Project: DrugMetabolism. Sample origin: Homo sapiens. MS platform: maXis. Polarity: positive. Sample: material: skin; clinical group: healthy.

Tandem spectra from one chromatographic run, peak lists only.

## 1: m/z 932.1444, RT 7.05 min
BEGIN PEAKS
mass:101.089, abundance:33
mass:115.071, abundance:48
mass:215.143, abundance:50
mass:217.178, abundance:50
mass:233.168, abundance:33
mass:239.783, abundance:39
mass:244.166, abundance:46
mass:273.181, abundance:34
mass:309.279, abundance:102
mass:333.272, abundance:31
mass:389.247, abundance:36
mass:407.294, abundance:34
mass:465.341, abundance:43
mass:473.861, abundance:42
mass:490.949, abundance:33
mass:505.317, abundance:44
mass:561.373, abundance:35
mass:563.387, abundance:56
mass:642.440, abundance:42
mass:679.467, abundance:51
mass:737.504, abundance:44
mass:761.140, abundance:34
mass:795.550, abundance:52
mass:829.475, abundance:38
mass:853.628, abundance:59
mass:872.576, abundance:36
mass:909.709, abundance:52
mass:917.822, abundance:33
mass:926.976, abundance:36
mass:928.627, abundance:159
mass:929.024, abundance:46
mass:929.160, abundance:182
mass:929.667, abundance:335
mass:930.147, abundance:129
mass:930.639, abundance:457
mass:932.143, abundance:1000
END PEAKS

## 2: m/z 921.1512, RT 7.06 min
BEGIN PEAKS
mass:87.035, abundance:170
mass:99.075, abundance:320
mass:101.092, abundance:185
mass:117.083, abundance:402
mass:175.128, abundance:1000
mass:177.116, abundance:179
mass:186.124, abundance:542
mass:215.145, abundance:164
mass:244.166, abundance:293
mass:273.183, abundance:827
mass:291.216, abundance:387
mass:302.207, abundance:478
mass:302.703, abundance:205
mass:331.233, abundance:361
mass:360.249, abundance:267
mass:369.264, abundance:197
mass:389.264, abundance:276
mass:389.767, abundance:164
mass:447.287, abundance:320
mass:476.331, abundance:226
mass:505.332, abundance:325
mass:532.406, abundance:194
mass:563.378, abundance:170
mass:621.415, abundance:235
mass:679.460, abundance:220
mass:680.464, abundance:158
mass:737.498, abundance:346
mass:795.554, abundance:185
mass:853.587, abundance:235
mass:911.638, abundance:220
mass:916.607, abundance:240
mass:917.127, abundance:440
mass:917.628, abundance:466
mass:918.129, abundance:232
mass:918.730, abundance:281
mass:921.163, abundance:279
END PEAKS

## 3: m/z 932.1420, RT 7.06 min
BEGIN PEAKS
mass:99.073, abundance:59
mass:115.073, abundance:33
mass:117.085, abundance:21
mass:215.145, abundance:42
mass:236.107, abundance:23
mass:244.160, abundance:24
mass:301.201, abundance:24
mass:313.736, abundance:22
mass:468.327, abundance:26
mass:563.371, abundance:32
mass:563.407, abundance:32
mass:591.403, abundance:28
mass:601.837, abundance:23
mass:621.415, abundance:38
mass:622.421, abundance:30
mass:679.422, abundance:28
mass:679.483, abundance:40
mass:737.512, abundance:43
mass:761.131, abundance:22
mass:778.498, abundance:25
mass:787.140, abundance:21
mass:792.014, abundance:24
mass:795.547, abundance:51
mass:853.586, abundance:30
mass:927.693, abundance:50
mass:928.190, abundance:28
mass:928.619, abundance:26
mass:928.664, abundance:34
mass:928.716, abundance:22
mass:929.159, abundance:161
mass:929.227, abundance:27
mass:929.673, abundance:67
mass:929.752, abundance:26
mass:930.174, abundance:83
mass:930.641, abundance:129
mass:932.149, abundance:1000
END PEAKS

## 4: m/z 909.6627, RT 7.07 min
BEGIN PEAKS
mass:81.068, abundance:120
mass:87.039, abundance:161
mass:99.077, abundance:167
mass:101.092, abundance:338
mass:108.080, abundance:192
mass:117.087, abundance:609
mass:133.083, abundance:104
mass:137.103, abundance:341
mass:137.127, abundance:104
mass:159.136, abundance:148
mass:166.125, abundance:117
mass:175.130, abundance:1000
mass:178.125, abundance:107
mass:219.107, abundance:123
mass:224.170, abundance:192
mass:231.168, abundance:123
mass:233.172, abundance:464
mass:234.183, abundance:117
mass:262.193, abundance:417
mass:291.220, abundance:331
mass:292.212, abundance:208
mass:329.240, abundance:110
mass:349.249, abundance:170
mass:367.252, abundance:136
mass:368.267, abundance:132
mass:378.279, abundance:136
mass:387.791, abundance:114
mass:425.300, abundance:114
mass:465.336, abundance:164
mass:639.482, abundance:192
mass:756.487, abundance:129
mass:894.646, abundance:110
mass:906.625, abundance:183
mass:907.135, abundance:240
mass:907.631, abundance:186
mass:908.130, abundance:132
END PEAKS

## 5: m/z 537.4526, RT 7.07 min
BEGIN PEAKS
mass:151.145, abundance:43
mass:167.067, abundance:29
mass:226.894, abundance:35
mass:233.857, abundance:29
mass:278.288, abundance:33
mass:282.283, abundance:69
mass:283.284, abundance:31
mass:299.310, abundance:73
mass:300.284, abundance:34
mass:308.770, abundance:43
mass:313.818, abundance:30
mass:318.793, abundance:95
mass:336.798, abundance:31
mass:336.836, abundance:33
mass:337.807, abundance:40
mass:354.762, abundance:34
mass:365.789, abundance:31
mass:371.111, abundance:51
mass:381.805, abundance:158
mass:408.783, abundance:48
mass:415.811, abundance:34
mass:424.809, abundance:30
mass:426.797, abundance:89
mass:431.236, abundance:33
mass:453.776, abundance:36
mass:471.798, abundance:124
mass:487.808, abundance:31
mass:488.825, abundance:30
mass:489.808, abundance:326
mass:490.811, abundance:76
mass:500.404, abundance:31
mass:507.817, abundance:61
mass:534.485, abundance:30
mass:535.395, abundance:30
mass:535.466, abundance:34
mass:537.447, abundance:1000
END PEAKS

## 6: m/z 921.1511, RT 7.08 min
BEGIN PEAKS
mass:81.024, abundance:190
mass:99.076, abundance:383
mass:115.072, abundance:250
mass:117.085, abundance:424
mass:157.119, abundance:198
mass:159.133, abundance:291
mass:175.131, abundance:560
mass:177.117, abundance:351
mass:186.123, abundance:1000
mass:215.143, abundance:747
mass:233.173, abundance:535
mass:244.166, abundance:446
mass:273.187, abundance:886
mass:302.206, abundance:383
mass:331.229, abundance:802
mass:331.727, abundance:207
mass:360.245, abundance:280
mass:389.270, abundance:576
mass:418.285, abundance:340
mass:447.298, abundance:457
mass:448.286, abundance:247
mass:476.331, abundance:274
mass:504.323, abundance:196
mass:505.342, abundance:516
mass:562.370, abundance:215
mass:563.376, abundance:682
mass:621.418, abundance:302
mass:677.437, abundance:198
mass:679.453, abundance:573
mass:737.490, abundance:272
mass:795.541, abundance:310
mass:916.618, abundance:288
mass:917.115, abundance:342
mass:917.623, abundance:266
mass:917.689, abundance:283
mass:918.687, abundance:236
END PEAKS

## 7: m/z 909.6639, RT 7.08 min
BEGIN PEAKS
mass:87.038, abundance:161
mass:99.077, abundance:273
mass:101.090, abundance:210
mass:108.083, abundance:135
mass:115.071, abundance:353
mass:117.086, abundance:572
mass:124.082, abundance:135
mass:145.100, abundance:107
mass:157.120, abundance:297
mass:159.139, abundance:112
mass:166.123, abundance:187
mass:175.130, abundance:661
mass:176.130, abundance:126
mass:195.139, abundance:107
mass:204.156, abundance:311
mass:224.171, abundance:213
mass:233.173, abundance:1000
mass:236.166, abundance:154
mass:262.199, abundance:208
mass:283.260, abundance:206
mass:291.217, abundance:292
mass:301.231, abundance:100
mass:309.287, abundance:110
mass:310.281, abundance:103
mass:320.241, abundance:299
mass:349.264, abundance:224
mass:360.257, abundance:171
mass:367.273, abundance:140
mass:407.291, abundance:105
mass:416.809, abundance:135
mass:425.317, abundance:161
mass:436.825, abundance:103
mass:541.404, abundance:126
mass:599.426, abundance:117
mass:657.474, abundance:117
mass:907.129, abundance:140
END PEAKS

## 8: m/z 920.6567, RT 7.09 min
BEGIN PEAKS
mass:81.024, abundance:178
mass:99.076, abundance:231
mass:101.089, abundance:221
mass:117.085, abundance:570
mass:157.120, abundance:269
mass:159.135, abundance:212
mass:175.130, abundance:1000
mass:186.120, abundance:178
mass:215.144, abundance:495
mass:233.174, abundance:474
mass:244.163, abundance:404
mass:264.183, abundance:238
mass:273.187, abundance:938
mass:302.208, abundance:481
mass:328.750, abundance:209
mass:331.232, abundance:464
mass:331.737, abundance:192
mass:360.250, abundance:180
mass:387.292, abundance:226
mass:389.248, abundance:315
mass:390.266, abundance:185
mass:418.287, abundance:216
mass:505.359, abundance:216
mass:563.380, abundance:202
mass:619.407, abundance:192
mass:621.423, abundance:389
mass:622.425, abundance:178
mass:679.464, abundance:414
mass:680.470, abundance:317
mass:737.497, abundance:500
mass:795.552, abundance:433
mass:796.547, abundance:212
mass:916.631, abundance:329
mass:917.125, abundance:289
mass:917.620, abundance:301
mass:918.687, abundance:207
END PEAKS

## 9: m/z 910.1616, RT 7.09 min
BEGIN PEAKS
mass:99.073, abundance:255
mass:101.091, abundance:196
mass:108.080, abundance:184
mass:115.069, abundance:312
mass:117.087, abundance:620
mass:133.082, abundance:182
mass:157.120, abundance:345
mass:159.132, abundance:168
mass:166.124, abundance:305
mass:175.130, abundance:1000
mass:204.151, abundance:345
mass:213.171, abundance:113
mass:233.173, abundance:667
mass:234.189, abundance:111
mass:262.195, abundance:206
mass:291.212, abundance:414
mass:291.715, abundance:99
mass:295.262, abundance:95
mass:309.223, abundance:151
mass:320.242, abundance:109
mass:329.242, abundance:97
mass:349.250, abundance:225
mass:367.267, abundance:180
mass:378.290, abundance:170
mass:416.816, abundance:180
mass:425.307, abundance:213
mass:445.323, abundance:116
mass:465.350, abundance:92
mass:523.389, abundance:109
mass:541.395, abundance:102
mass:542.395, abundance:92
mass:599.449, abundance:125
mass:657.478, abundance:170
mass:879.080, abundance:106
mass:906.629, abundance:203
mass:907.131, abundance:173
END PEAKS

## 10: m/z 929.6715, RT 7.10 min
BEGIN PEAKS
mass:87.038, abundance:211
mass:117.086, abundance:246
mass:157.095, abundance:197
mass:157.117, abundance:237
mass:161.121, abundance:149
mass:175.131, abundance:329
mass:186.122, abundance:224
mass:273.184, abundance:338
mass:294.752, abundance:145
mass:389.246, abundance:456
mass:398.279, abundance:140
mass:418.303, abundance:145
mass:447.290, abundance:224
mass:503.315, abundance:215
mass:505.340, abundance:395
mass:563.375, abundance:237
mass:605.639, abundance:158
mass:621.413, abundance:263
mass:679.464, abundance:496
mass:719.504, abundance:149
mass:726.782, abundance:154
mass:737.510, abundance:263
mass:794.536, abundance:162
mass:795.534, abundance:184
mass:850.071, abundance:197
mass:853.595, abundance:281
mass:872.918, abundance:250
mass:906.495, abundance:140
mass:911.626, abundance:276
mass:925.691, abundance:228
mass:926.695, abundance:346
mass:926.763, abundance:162
mass:927.169, abundance:276
mass:927.718, abundance:232
mass:929.671, abundance:1000
END PEAKS

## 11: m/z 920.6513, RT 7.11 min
BEGIN PEAKS
mass:99.076, abundance:357
mass:117.087, abundance:655
mass:157.101, abundance:382
mass:157.116, abundance:431
mass:159.136, abundance:393
mass:175.132, abundance:1000
mass:177.120, abundance:214
mass:186.123, abundance:709
mass:215.146, abundance:474
mass:233.173, abundance:510
mass:235.159, abundance:291
mass:244.166, abundance:996
mass:270.713, abundance:228
mass:273.186, abundance:729
mass:291.219, abundance:316
mass:293.202, abundance:210
mass:302.207, abundance:896
mass:302.710, abundance:321
mass:331.225, abundance:562
mass:360.247, abundance:433
mass:389.261, abundance:282
mass:389.771, abundance:334
mass:447.308, abundance:503
mass:476.829, abundance:210
mass:563.387, abundance:427
mass:564.383, abundance:230
mass:621.431, abundance:262
mass:679.454, abundance:488
mass:737.508, abundance:379
mass:738.505, abundance:291
mass:853.589, abundance:379
mass:854.586, abundance:332
mass:911.625, abundance:224
mass:917.121, abundance:321
mass:917.688, abundance:262
mass:918.691, abundance:246
END PEAKS

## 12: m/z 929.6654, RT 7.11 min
BEGIN PEAKS
mass:81.025, abundance:288
mass:87.041, abundance:185
mass:157.120, abundance:304
mass:159.135, abundance:462
mass:169.193, abundance:179
mass:175.127, abundance:201
mass:215.161, abundance:239
mass:283.261, abundance:190
mass:299.724, abundance:185
mass:302.206, abundance:304
mass:309.286, abundance:266
mass:331.229, abundance:250
mass:348.990, abundance:217
mass:364.253, abundance:179
mass:389.258, abundance:239
mass:402.795, abundance:201
mass:421.372, abundance:196
mass:429.279, abundance:190
mass:506.332, abundance:207
mass:563.389, abundance:185
mass:621.411, abundance:500
mass:622.122, abundance:201
mass:622.417, abundance:255
mass:659.399, abundance:179
mass:679.462, abundance:533
mass:680.471, abundance:310
mass:737.495, abundance:397
mass:738.509, abundance:223
mass:806.528, abundance:217
mass:819.003, abundance:179
mass:850.084, abundance:380
mass:853.584, abundance:462
mass:910.034, abundance:190
mass:911.630, abundance:418
mass:926.713, abundance:207
mass:929.670, abundance:1000
END PEAKS

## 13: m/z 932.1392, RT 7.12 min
BEGIN PEAKS
mass:99.075, abundance:22
mass:115.066, abundance:12
mass:117.089, abundance:19
mass:157.102, abundance:13
mass:175.134, abundance:11
mass:186.117, abundance:31
mass:233.172, abundance:28
mass:251.175, abundance:11
mass:264.172, abundance:15
mass:273.183, abundance:33
mass:302.208, abundance:21
mass:309.274, abundance:12
mass:311.214, abundance:12
mass:389.249, abundance:15
mass:389.764, abundance:14
mass:447.294, abundance:24
mass:505.337, abundance:44
mass:506.335, abundance:13
mass:563.372, abundance:33
mass:621.414, abundance:24
mass:679.475, abundance:35
mass:680.464, abundance:20
mass:737.504, abundance:25
mass:738.512, abundance:12
mass:795.544, abundance:27
mass:853.587, abundance:22
mass:911.627, abundance:26
mass:912.631, abundance:19
mass:921.143, abundance:12
mass:924.326, abundance:13
mass:928.190, abundance:15
mass:928.702, abundance:20
mass:929.161, abundance:172
mass:929.675, abundance:129
mass:930.163, abundance:100
mass:932.144, abundance:1000
END PEAKS

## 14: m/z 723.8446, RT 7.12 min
BEGIN PEAKS
mass:79.057, abundance:303
mass:81.028, abundance:263
mass:99.075, abundance:309
mass:108.080, abundance:500
mass:115.073, abundance:296
mass:117.087, abundance:658
mass:157.123, abundance:428
mass:175.129, abundance:895
mass:186.123, abundance:724
mass:207.142, abundance:704
mass:233.173, abundance:1000
mass:247.821, abundance:329
mass:255.232, abundance:520
mass:262.191, abundance:368
mass:283.178, abundance:283
mass:291.218, abundance:401
mass:355.936, abundance:316
mass:357.260, abundance:263
mass:407.309, abundance:316
mass:424.243, abundance:276
mass:425.314, abundance:270
mass:438.289, abundance:881
mass:495.266, abundance:460
mass:525.336, abundance:329
mass:551.317, abundance:467
mass:552.333, abundance:382
mass:607.402, abundance:520
mass:608.386, abundance:480
mass:663.449, abundance:908
mass:664.452, abundance:566
mass:679.466, abundance:303
mass:718.522, abundance:283
mass:720.677, abundance:283
mass:720.823, abundance:362
mass:721.588, abundance:467
mass:723.853, abundance:691
END PEAKS

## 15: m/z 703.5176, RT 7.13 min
BEGIN PEAKS
mass:99.076, abundance:176
mass:108.081, abundance:187
mass:115.075, abundance:67
mass:117.086, abundance:1000
mass:137.102, abundance:99
mass:157.121, abundance:409
mass:159.134, abundance:97
mass:166.124, abundance:269
mass:175.130, abundance:899
mass:176.137, abundance:157
mass:195.142, abundance:172
mass:200.128, abundance:82
mass:204.157, abundance:187
mass:207.103, abundance:62
mass:231.160, abundance:62
mass:233.172, abundance:361
mass:234.179, abundance:101
mass:265.280, abundance:75
mass:291.217, abundance:142
mass:295.258, abundance:75
mass:309.281, abundance:215
mass:345.242, abundance:60
mass:347.173, abundance:71
mass:365.136, abundance:187
mass:367.268, abundance:90
mass:389.245, abundance:73
mass:407.290, abundance:75
mass:414.375, abundance:60
mass:417.341, abundance:62
mass:466.351, abundance:101
mass:483.340, abundance:77
mass:582.426, abundance:75
mass:676.020, abundance:60
mass:701.409, abundance:69
mass:701.612, abundance:73
mass:701.675, abundance:60
END PEAKS

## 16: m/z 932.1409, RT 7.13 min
BEGIN PEAKS
mass:99.074, abundance:22
mass:101.092, abundance:13
mass:117.086, abundance:17
mass:157.103, abundance:12
mass:159.133, abundance:31
mass:175.132, abundance:25
mass:186.119, abundance:16
mass:206.138, abundance:16
mass:233.171, abundance:21
mass:244.160, abundance:26
mass:293.212, abundance:11
mass:309.276, abundance:10
mass:331.228, abundance:26
mass:349.260, abundance:13
mass:360.271, abundance:13
mass:447.295, abundance:25
mass:505.329, abundance:27
mass:563.390, abundance:16
mass:619.400, abundance:19
mass:619.476, abundance:10
mass:621.419, abundance:27
mass:679.460, abundance:28
mass:680.473, abundance:13
mass:737.517, abundance:31
mass:795.552, abundance:49
mass:854.588, abundance:10
mass:911.625, abundance:15
mass:918.549, abundance:13
mass:926.650, abundance:11
mass:928.672, abundance:11
mass:928.724, abundance:22
mass:929.160, abundance:221
mass:929.672, abundance:220
mass:930.168, abundance:81
mass:930.391, abundance:15
mass:932.144, abundance:1000
END PEAKS

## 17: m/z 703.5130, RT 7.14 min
BEGIN PEAKS
mass:77.054, abundance:97
mass:87.039, abundance:99
mass:99.074, abundance:139
mass:101.091, abundance:61
mass:108.083, abundance:228
mass:115.072, abundance:152
mass:117.086, abundance:941
mass:118.088, abundance:80
mass:137.102, abundance:409
mass:146.118, abundance:59
mass:157.121, abundance:222
mass:166.123, abundance:80
mass:175.131, abundance:1000
mass:177.143, abundance:70
mass:195.147, abundance:196
mass:204.156, abundance:65
mass:233.172, abundance:487
mass:262.190, abundance:129
mass:263.099, abundance:76
mass:273.202, abundance:63
mass:291.715, abundance:76
mass:292.212, abundance:72
mass:309.274, abundance:192
mass:349.257, abundance:99
mass:350.260, abundance:95
mass:365.139, abundance:253
mass:367.266, abundance:72
mass:435.242, abundance:68
mass:450.300, abundance:72
mass:641.475, abundance:89
mass:641.557, abundance:63
mass:657.475, abundance:63
mass:700.454, abundance:93
mass:700.527, abundance:70
mass:701.492, abundance:84
mass:701.620, abundance:95
END PEAKS

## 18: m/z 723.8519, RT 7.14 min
BEGIN PEAKS
mass:87.043, abundance:194
mass:99.076, abundance:325
mass:101.093, abundance:397
mass:108.085, abundance:304
mass:115.071, abundance:464
mass:117.087, abundance:637
mass:137.104, abundance:502
mass:159.137, abundance:325
mass:166.124, abundance:620
mass:175.131, abundance:958
mass:225.174, abundance:291
mass:233.110, abundance:240
mass:233.173, abundance:392
mass:234.178, abundance:405
mass:247.838, abundance:219
mass:251.809, abundance:262
mass:255.228, abundance:253
mass:261.128, abundance:181
mass:262.136, abundance:219
mass:291.217, abundance:439
mass:320.745, abundance:215
mass:349.262, abundance:190
mass:380.240, abundance:207
mass:467.301, abundance:228
mass:483.352, abundance:177
mass:495.263, abundance:198
mass:551.331, abundance:414
mass:608.405, abundance:211
mass:663.456, abundance:1000
mass:664.455, abundance:435
mass:665.474, abundance:270
mass:686.430, abundance:198
mass:718.121, abundance:207
mass:721.626, abundance:240
mass:722.192, abundance:211
mass:723.849, abundance:270
END PEAKS

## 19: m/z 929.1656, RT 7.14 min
BEGIN PEAKS
mass:101.091, abundance:72
mass:117.087, abundance:152
mass:157.117, abundance:128
mass:159.143, abundance:130
mass:186.120, abundance:83
mass:233.173, abundance:101
mass:244.164, abundance:72
mass:302.206, abundance:114
mass:309.282, abundance:335
mass:331.223, abundance:87
mass:351.238, abundance:72
mass:367.275, abundance:81
mass:447.294, abundance:81
mass:501.337, abundance:74
mass:505.330, abundance:105
mass:561.358, abundance:78
mass:563.385, abundance:116
mass:621.425, abundance:134
mass:622.428, abundance:159
mass:630.875, abundance:81
mass:679.452, abundance:183
mass:680.459, abundance:96
mass:735.482, abundance:105
mass:737.495, abundance:269
mass:795.558, abundance:177
mass:796.542, abundance:125
mass:853.585, abundance:96
mass:920.643, abundance:78
mass:921.176, abundance:81
mass:924.069, abundance:76
mass:925.288, abundance:81
mass:925.699, abundance:159
mass:926.674, abundance:114
mass:927.195, abundance:306
mass:927.584, abundance:128
mass:929.165, abundance:1000
END PEAKS

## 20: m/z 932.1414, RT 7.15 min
BEGIN PEAKS
mass:99.073, abundance:14
mass:101.090, abundance:33
mass:117.086, abundance:24
mass:157.101, abundance:26
mass:157.124, abundance:13
mass:175.131, abundance:39
mass:186.120, abundance:22
mass:233.170, abundance:25
mass:244.165, abundance:40
mass:274.177, abundance:14
mass:309.286, abundance:14
mass:353.226, abundance:17
mass:360.757, abundance:12
mass:389.253, abundance:35
mass:447.291, abundance:14
mass:563.378, abundance:27
mass:564.382, abundance:24
mass:620.396, abundance:13
mass:621.425, abundance:24
mass:622.416, abundance:16
mass:679.463, abundance:62
mass:680.475, abundance:16
mass:737.490, abundance:39
mass:765.559, abundance:13
mass:795.552, abundance:20
mass:796.154, abundance:13
mass:853.580, abundance:14
mass:921.141, abundance:15
mass:925.135, abundance:12
mass:927.220, abundance:11
mass:927.637, abundance:13
mass:929.165, abundance:158
mass:929.665, abundance:150
mass:930.170, abundance:108
mass:930.553, abundance:24
mass:932.143, abundance:1000
END PEAKS

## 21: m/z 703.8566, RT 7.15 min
BEGIN PEAKS
mass:77.052, abundance:62
mass:87.038, abundance:154
mass:99.077, abundance:205
mass:101.091, abundance:237
mass:108.080, abundance:352
mass:115.071, abundance:230
mass:117.086, abundance:1000
mass:135.099, abundance:100
mass:137.039, abundance:63
mass:137.104, abundance:451
mass:157.117, abundance:124
mass:158.121, abundance:70
mass:159.129, abundance:134
mass:166.125, abundance:319
mass:175.130, abundance:830
mass:176.137, abundance:182
mass:177.112, abundance:60
mass:195.147, abundance:102
mass:204.154, abundance:204
mass:231.159, abundance:127
mass:233.175, abundance:341
mass:234.175, abundance:78
mass:262.196, abundance:170
mass:291.220, abundance:139
mass:297.271, abundance:65
mass:309.279, abundance:90
mass:349.268, abundance:99
mass:365.137, abundance:287
mass:366.139, abundance:70
mass:367.263, abundance:99
mass:395.380, abundance:65
mass:425.316, abundance:75
mass:484.361, abundance:89
mass:523.392, abundance:78
mass:542.390, abundance:67
mass:642.575, abundance:65
END PEAKS

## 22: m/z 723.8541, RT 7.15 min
BEGIN PEAKS
mass:81.064, abundance:226
mass:87.038, abundance:302
mass:89.052, abundance:196
mass:99.074, abundance:402
mass:108.081, abundance:397
mass:115.069, abundance:246
mass:117.088, abundance:417
mass:166.126, abundance:563
mass:175.132, abundance:1000
mass:193.774, abundance:191
mass:217.182, abundance:296
mass:232.117, abundance:186
mass:233.177, abundance:643
mass:236.170, abundance:201
mass:244.166, abundance:377
mass:255.227, abundance:196
mass:273.186, abundance:231
mass:283.262, abundance:191
mass:291.217, abundance:538
mass:297.849, abundance:271
mass:342.219, abundance:211
mass:349.262, abundance:196
mass:387.224, abundance:226
mass:409.267, abundance:372
mass:447.295, abundance:286
mass:495.263, abundance:286
mass:551.323, abundance:407
mass:607.394, abundance:548
mass:608.402, abundance:387
mass:621.429, abundance:286
mass:663.459, abundance:839
mass:664.456, abundance:513
mass:715.511, abundance:231
mass:721.415, abundance:191
mass:721.530, abundance:372
mass:721.700, abundance:186
END PEAKS

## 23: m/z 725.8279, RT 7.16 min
BEGIN PEAKS
mass:81.025, abundance:98
mass:87.040, abundance:150
mass:99.076, abundance:257
mass:101.092, abundance:243
mass:108.082, abundance:226
mass:115.070, abundance:140
mass:117.088, abundance:476
mass:155.075, abundance:102
mass:157.122, abundance:121
mass:166.123, abundance:246
mass:173.117, abundance:175
mass:175.129, abundance:702
mass:186.122, abundance:164
mass:195.146, abundance:104
mass:204.150, abundance:90
mass:215.148, abundance:189
mass:224.161, abundance:87
mass:233.172, abundance:309
mass:251.179, abundance:91
mass:255.228, abundance:132
mass:262.194, abundance:102
mass:267.171, abundance:90
mass:291.215, abundance:180
mass:292.225, abundance:84
mass:468.306, abundance:91
mass:495.269, abundance:98
mass:551.339, abundance:98
mass:563.377, abundance:90
mass:607.397, abundance:183
mass:663.450, abundance:282
mass:664.461, abundance:219
mass:685.432, abundance:88
mass:716.529, abundance:115
mass:723.570, abundance:116
mass:724.002, abundance:107
mass:725.835, abundance:1000
END PEAKS

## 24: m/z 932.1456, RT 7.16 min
BEGIN PEAKS
mass:117.086, abundance:34
mass:144.079, abundance:13
mass:157.120, abundance:21
mass:159.131, abundance:17
mass:175.128, abundance:45
mass:177.135, abundance:13
mass:186.118, abundance:31
mass:233.167, abundance:22
mass:233.189, abundance:14
mass:235.169, abundance:14
mass:291.222, abundance:36
mass:331.216, abundance:19
mass:362.194, abundance:15
mass:390.267, abundance:21
mass:447.310, abundance:42
mass:563.380, abundance:30
mass:621.425, abundance:14
mass:679.456, abundance:35
mass:680.458, abundance:15
mass:737.504, abundance:34
mass:771.447, abundance:15
mass:795.523, abundance:26
mass:796.558, abundance:20
mass:853.581, abundance:23
mass:855.581, abundance:18
mass:856.590, abundance:16
mass:866.169, abundance:14
mass:911.633, abundance:19
mass:912.617, abundance:14
mass:921.150, abundance:23
mass:928.617, abundance:14
mass:928.651, abundance:19
mass:929.158, abundance:115
mass:929.666, abundance:149
mass:930.173, abundance:73
mass:932.145, abundance:1000
END PEAKS

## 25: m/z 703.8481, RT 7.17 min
BEGIN PEAKS
mass:99.077, abundance:190
mass:101.090, abundance:177
mass:108.079, abundance:545
mass:109.081, abundance:104
mass:115.072, abundance:260
mass:117.085, abundance:1000
mass:137.101, abundance:135
mass:157.118, abundance:223
mass:166.123, abundance:236
mass:175.130, abundance:953
mass:176.146, abundance:177
mass:177.139, abundance:125
mass:186.120, abundance:140
mass:195.148, abundance:117
mass:224.168, abundance:161
mass:231.161, abundance:197
mass:233.175, abundance:746
mass:234.176, abundance:179
mass:244.098, abundance:94
mass:253.196, abundance:104
mass:281.244, abundance:104
mass:291.218, abundance:358
mass:295.255, abundance:112
mass:309.277, abundance:140
mass:343.185, abundance:86
mass:349.259, abundance:353
mass:365.139, abundance:236
mass:367.265, abundance:122
mass:372.112, abundance:86
mass:426.319, abundance:112
mass:483.346, abundance:210
mass:541.405, abundance:122
mass:587.304, abundance:101
mass:599.430, abundance:91
mass:698.524, abundance:88
mass:700.556, abundance:86
END PEAKS

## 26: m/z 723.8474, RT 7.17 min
BEGIN PEAKS
mass:87.036, abundance:299
mass:99.075, abundance:444
mass:101.096, abundance:187
mass:108.078, abundance:315
mass:109.083, abundance:237
mass:115.071, abundance:681
mass:117.086, abundance:792
mass:137.101, abundance:423
mass:157.119, abundance:332
mass:166.124, abundance:241
mass:175.130, abundance:1000
mass:176.136, abundance:270
mass:195.147, abundance:203
mass:233.173, abundance:369
mass:255.232, abundance:365
mass:320.171, abundance:212
mass:345.242, abundance:187
mass:363.902, abundance:187
mass:378.219, abundance:208
mass:380.752, abundance:216
mass:465.340, abundance:303
mass:473.287, abundance:178
mass:495.261, abundance:266
mass:525.350, abundance:349
mass:551.323, abundance:232
mass:563.403, abundance:183
mass:573.581, abundance:199
mass:597.299, abundance:237
mass:607.383, abundance:212
mass:611.403, abundance:253
mass:663.454, abundance:809
mass:664.462, abundance:581
mass:679.462, abundance:286
mass:721.150, abundance:220
mass:721.495, abundance:203
mass:721.604, abundance:390
END PEAKS

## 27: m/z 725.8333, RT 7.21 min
BEGIN PEAKS
mass:87.037, abundance:72
mass:99.075, abundance:107
mass:101.092, abundance:85
mass:108.083, abundance:122
mass:115.074, abundance:70
mass:117.085, abundance:185
mass:137.102, abundance:164
mass:157.120, abundance:129
mass:159.134, abundance:122
mass:166.126, abundance:84
mass:175.130, abundance:321
mass:195.148, abundance:63
mass:215.143, abundance:53
mass:233.174, abundance:237
mass:249.064, abundance:50
mass:291.220, abundance:114
mass:313.197, abundance:48
mass:320.173, abundance:50
mass:358.200, abundance:62
mass:367.274, abundance:56
mass:421.971, abundance:46
mass:495.267, abundance:94
mass:496.277, abundance:62
mass:496.330, abundance:78
mass:551.328, abundance:81
mass:554.372, abundance:58
mass:589.364, abundance:54
mass:607.385, abundance:114
mass:610.405, abundance:49
mass:663.408, abundance:57
mass:663.465, abundance:227
mass:664.462, abundance:145
mass:686.440, abundance:50
mass:723.499, abundance:61
mass:724.174, abundance:126
mass:725.831, abundance:1000
END PEAKS

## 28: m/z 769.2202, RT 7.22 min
BEGIN PEAKS
mass:87.039, abundance:108
mass:87.074, abundance:140
mass:99.074, abundance:379
mass:108.087, abundance:137
mass:115.072, abundance:207
mass:117.087, abundance:286
mass:137.102, abundance:245
mass:157.118, abundance:277
mass:159.135, abundance:321
mass:166.123, abundance:306
mass:171.116, abundance:120
mass:171.140, abundance:134
mass:175.131, abundance:1000
mass:177.116, abundance:169
mass:186.123, abundance:140
mass:195.801, abundance:166
mass:215.142, abundance:157
mass:215.163, abundance:125
mass:233.167, abundance:449
mass:244.164, abundance:143
mass:262.189, abundance:172
mass:273.193, abundance:233
mass:291.216, abundance:198
mass:298.878, abundance:254
mass:331.227, abundance:157
mass:398.267, abundance:122
mass:399.295, abundance:128
mass:447.297, abundance:122
mass:505.345, abundance:146
mass:514.357, abundance:152
mass:621.415, abundance:201
mass:679.470, abundance:111
mass:765.533, abundance:166
mass:766.650, abundance:207
mass:767.174, abundance:117
mass:767.540, abundance:157
END PEAKS

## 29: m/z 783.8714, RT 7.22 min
BEGIN PEAKS
mass:99.074, abundance:321
mass:101.087, abundance:307
mass:108.078, abundance:257
mass:115.071, abundance:211
mass:117.085, abundance:1000
mass:118.091, abundance:161
mass:124.080, abundance:129
mass:157.119, abundance:786
mass:159.126, abundance:211
mass:175.129, abundance:893
mass:176.136, abundance:200
mass:177.132, abundance:129
mass:185.118, abundance:171
mass:195.148, abundance:164
mass:215.152, abundance:304
mass:231.156, abundance:146
mass:233.171, abundance:507
mass:235.088, abundance:136
mass:235.158, abundance:189
mass:255.229, abundance:268
mass:256.234, abundance:182
mass:271.827, abundance:139
mass:283.265, abundance:129
mass:291.216, abundance:311
mass:349.267, abundance:261
mass:383.937, abundance:143
mass:407.292, abundance:222
mass:485.381, abundance:200
mass:525.852, abundance:214
mass:570.375, abundance:129
mass:599.439, abundance:207
mass:715.532, abundance:132
mass:738.499, abundance:236
mass:780.660, abundance:336
mass:781.573, abundance:157
mass:783.872, abundance:554
END PEAKS

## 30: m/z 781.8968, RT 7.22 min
BEGIN PEAKS
mass:87.036, abundance:375
mass:99.077, abundance:230
mass:115.069, abundance:240
mass:117.085, abundance:965
mass:133.080, abundance:485
mass:137.104, abundance:225
mass:146.109, abundance:160
mass:157.119, abundance:245
mass:159.136, abundance:350
mass:175.126, abundance:1000
mass:186.120, abundance:315
mass:193.774, abundance:195
mass:195.145, abundance:155
mass:215.159, abundance:190
mass:233.179, abundance:480
mass:236.163, abundance:155
mass:255.234, abundance:685
mass:271.164, abundance:190
mass:283.259, abundance:315
mass:290.084, abundance:145
mass:291.212, abundance:275
mass:310.179, abundance:160
mass:337.118, abundance:145
mass:409.267, abundance:175
mass:418.281, abundance:165
mass:468.301, abundance:175
mass:496.317, abundance:170
mass:515.516, abundance:165
mass:577.733, abundance:150
mass:583.387, abundance:250
mass:597.338, abundance:170
mass:716.544, abundance:155
mass:720.922, abundance:175
mass:777.528, abundance:145
mass:779.601, abundance:205
mass:780.228, abundance:235
END PEAKS
